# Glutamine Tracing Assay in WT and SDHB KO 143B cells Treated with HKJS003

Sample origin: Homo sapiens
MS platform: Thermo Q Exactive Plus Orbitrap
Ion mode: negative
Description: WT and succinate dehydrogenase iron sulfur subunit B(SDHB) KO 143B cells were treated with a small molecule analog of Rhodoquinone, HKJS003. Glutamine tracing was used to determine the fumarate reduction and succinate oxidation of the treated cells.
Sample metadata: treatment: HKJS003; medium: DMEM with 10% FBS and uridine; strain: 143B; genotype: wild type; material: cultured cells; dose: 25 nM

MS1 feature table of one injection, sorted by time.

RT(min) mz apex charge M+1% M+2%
9.86 176.082 7.9e4 - - -
9.86 136.961 6.5e4 - - -
9.86 208.084 6.5e4 - - -
9.86 234.100 6.0e4 - - -
9.86 127.039 5.9e4 - - -
9.86 211.133 5.6e4 - - -
9.88 535.038 1.3e5 - - -
9.88 314.880 1.1e5 - - -
9.88 236.096 6.5e4 - - -
9.88 131.044 6.3e4 - - -
9.90 133.991 1.7e5 - - -
9.90 136.990 1.3e5 - - -
9.90 274.141 1.2e5 - - -
9.90 74.992 1.1e5 - - -
9.90 226.996 8.2e4 - - -
9.90 388.959 6.2e4 1 17 -
9.91 354.839 1.1e5 1 24 -
9.93 508.980 3.7e5 - - -
9.93 529.954 1.4e5 - - -
9.93 265.148 1.2e5 - - -
9.93 263.976 9.4e4 - - -
9.93 530.949 7.3e4 - - -
9.93 180.989 6.6e4 - - -
9.93 603.966 6.1e4 - - -
9.93 509.976 1.4e5 1 19 -
9.95 426.023 2.5e5 1 13 -
9.95 211.073 1.1e5 - - -
9.95 158.035 8.9e4 - - -
9.95 169.051 8.8e4 - - -
9.95 182.046 7.1e4 - - -
9.95 104.034 6.0e4 - - -
9.95 264.473 6.0e4 - - -
9.96 263.475 2.5e5 - - -
9.96 573.964 2.0e5 1 34 27
9.96 625.936 1.0e5 - - -
9.98 184.001 3.3e5 - - -
9.98 528.958 1.7e5 - - -
9.98 200.057 1.4e5 - - -
9.98 570.052 1.1e5 1 15 -
9.98 223.073 7.8e4 - - -
9.98 252.100 7.4e4 - - -
9.98 286.478 6.5e4 - - -
9.98 246.100 6.0e4 - - -
9.98 545.969 1.0e5 1 30 -
10.00 282.020 3.6e5 - - -
10.00 664.974 2.6e5 1 31 11
10.00 569.055 1.8e5 - - -
10.00 685.008 1.7e5 1 22 8
10.00 129.031 7.9e4 - - -
10.00 162.893 7.1e4 - - -
10.00 502.921 5.7e4 - - -
10.00 219.007 5.5e4 - - -
10.03 296.820 3.3e5 - - -
10.03 563.033 8.2e4 - - -
10.03 587.031 1.3e5 1 18 -
10.05 74.023 2.6e5 - - -
10.05 272.000 1.0e5 - - -
10.05 193.065 8.3e4 - - -
10.05 194.062 6.0e4 - - -
10.05 275.872 9.4e4 - - -
10.07 94.003 3.6e5 - - -
10.07 117.020 2.0e5 - - -
10.07 89.013 1.6e5 - - -
10.07 176.046 1.3e5 - - -
10.07 104.024 1.2e5 - - -
10.07 176.082 9.7e4 - - -
10.07 153.030 9.6e4 - - -
10.07 132.039 9.3e4 - - -
10.07 187.097 9.1e4 - - -
10.07 190.048 8.6e4 - - -
10.07 155.045 8.1e4 - - -
10.07 289.116 7.9e4 1 19 18
10.07 297.820 7.9e4 - - -
10.07 139.014 6.3e4 - - -
10.07 94.040 6.0e4 - - -
10.07 226.109 6.0e4 - - -
10.10 120.019 1.7e5 - - -
10.10 166.061 1.6e5 - - -
10.10 146.054 1.3e5 - - -
10.10 164.082 1.2e5 - - -
10.10 199.073 8.5e4 - - -
10.10 170.046 7.6e4 - - -
10.10 215.093 7.2e4 - - -
10.10 176.057 6.7e4 - - -
10.10 158.054 6.4e4 - - -
10.10 199.097 5.7e4 - - -
10.12 147.030 1.3e5 - - -
10.12 149.035 1.2e5 - - -
10.12 232.084 1.0e5 - - -
10.12 115.029 8.3e4 - - -
10.12 185.046 7.8e4 - - -
10.12 197.082 7.4e4 - - -
10.12 293.129 6.9e4 - - -
10.12 198.899 6.2e4 - - -
10.12 201.089 6.1e4 - - -
10.12 221.068 5.6e4 - - -
10.12 167.045 5.5e4 - - -
10.15 362.051 6.3e4 - - -
10.15 319.044 1.5e5 1 9 -
10.15 352.850 1.0e5 - - -
10.17 74.992 1.1e5 - - -
10.19 241.012 1.9e5 1 7 -
10.19 261.027 1.4e5 - - -
10.19 99.008 7.9e4 - - -
10.22 349.055 1.4e5 - - -
10.22 585.215 5.9e4 - - -
10.24 284.911 2.7e5 - - -
10.24 378.982 2.2e5 1 8 -
10.24 416.967 1.5e5 1 9 -
10.24 563.114 1.3e5 - - -
10.24 199.001 1.3e5 - - -
10.24 337.000 9.7e4 - - -
10.24 234.914 6.9e4 - - -
10.24 149.060 5.6e4 - - -
10.24 183.138 5.5e4 - - -
10.25 430.098 1.1e5 - - -
10.25 431.095 7.8e4 - - -
10.25 541.035 5.7e4 1 23 -
10.27 285.073 2.8e5 1 11 -
10.27 425.081 1.8e5 - - -
10.27 476.959 1.1e5 - - -
10.27 445.016 7.3e4 - - -
10.27 80.010 6.7e4 - - -
10.27 103.998 5.7e4 - - -
10.27 401.061 1.7e5 1 12 -
10.27 615.260 1.3e5 1 38 9
10.27 629.276 1.1e5 1 30 9
10.27 643.292 6.3e4 1 32 -
10.29 218.068 7.7e4 - - -
10.29 170.046 7.6e4 - - -
10.29 153.030 7.5e4 - - -
10.29 147.055 7.2e4 - - -
10.29 308.101 7.2e4 - - -
10.29 132.039 6.5e4 - - -
10.29 212.057 5.8e4 - - -
10.30 403.009 2.5e5 1 21 -
10.32 117.019 1.5e5 - - -
10.32 155.036 1.0e5 - - -
10.32 176.082 9.9e4 - - -
10.32 199.073 9.3e4 - - -
10.32 149.035 8.4e4 - - -
10.32 176.057 7.9e4 - - -
10.32 182.047 7.7e4 - - -
10.32 158.054 7.7e4 - - -
10.32 148.062 7.2e4 - - -
10.32 115.029 7.1e4 - - -
10.32 218.104 6.8e4 - - -
10.32 172.070 6.6e4 - - -
10.32 90.932 6.5e4 - - -
10.32 143.036 6.4e4 - - -
10.32 180.077 6.4e4 - - -
10.32 309.098 5.8e4 - - -
10.32 96.044 5.7e4 - - -
10.32 282.100 5.6e4 - - -
10.32 203.069 5.5e4 - - -
10.32 172.105 5.5e4 - - -
10.34 176.046 1.2e5 - - -
10.34 133.045 6.1e4 - - -
10.34 287.117 1.1e5 - - -
10.34 281.102 8.5e4 - - -
10.34 275.089 6.4e4 - - -
10.36 286.120 1.8e5 - - -
10.39 127.039 6.5e4 - - -
10.41 136.949 1.1e5 - - -
10.41 103.998 6.1e4 - - -
10.42 388.994 1.2e5 1 21 -
10.44 136.961 8.8e4 - - -
10.44 90.932 6.6e4 - - -
10.46 216.853 2.3e5 - - -
10.46 271.058 2.1e5 1 12 -
10.46 252.924 9.6e4 - - -
10.46 336.888 9.0e4 - - -
10.46 238.910 7.2e4 - - -
10.46 290.072 6.0e4 - - -
10.46 196.928 5.6e4 - - -
10.48 168.980 2.3e5 - - -
10.48 294.832 1.5e5 1 31 8
10.48 176.941 6.4e4 - - -
10.48 150.001 5.8e4 - - -
10.48 135.038 5.8e4 - - -
10.48 129.030 5.5e4 - - -
10.51 94.003 1.8e5 - - -
10.51 117.020 1.4e5 - - -
10.51 118.950 1.3e5 - - -
10.51 135.067 1.1e5 - - -
10.51 158.072 1.1e5 - - -
10.51 158.943 1.1e5 - - -
10.51 104.024 9.4e4 - - -
10.51 177.041 9.2e4 - - -
10.51 146.045 8.0e4 - - -
10.51 190.062 7.2e4 - - -
10.51 219.007 6.9e4 - - -
10.53 192.911 2.2e5 - - -
10.53 217.854 6.3e4 - - -
10.54 338.067 6.5e4 - - -
10.56 196.903 1.3e5 - - -
10.56 97.028 9.0e4 - - -
10.56 99.008 6.9e4 - - -
10.56 192.077 6.3e4 - - -
10.58 191.057 1.7e5 - - -
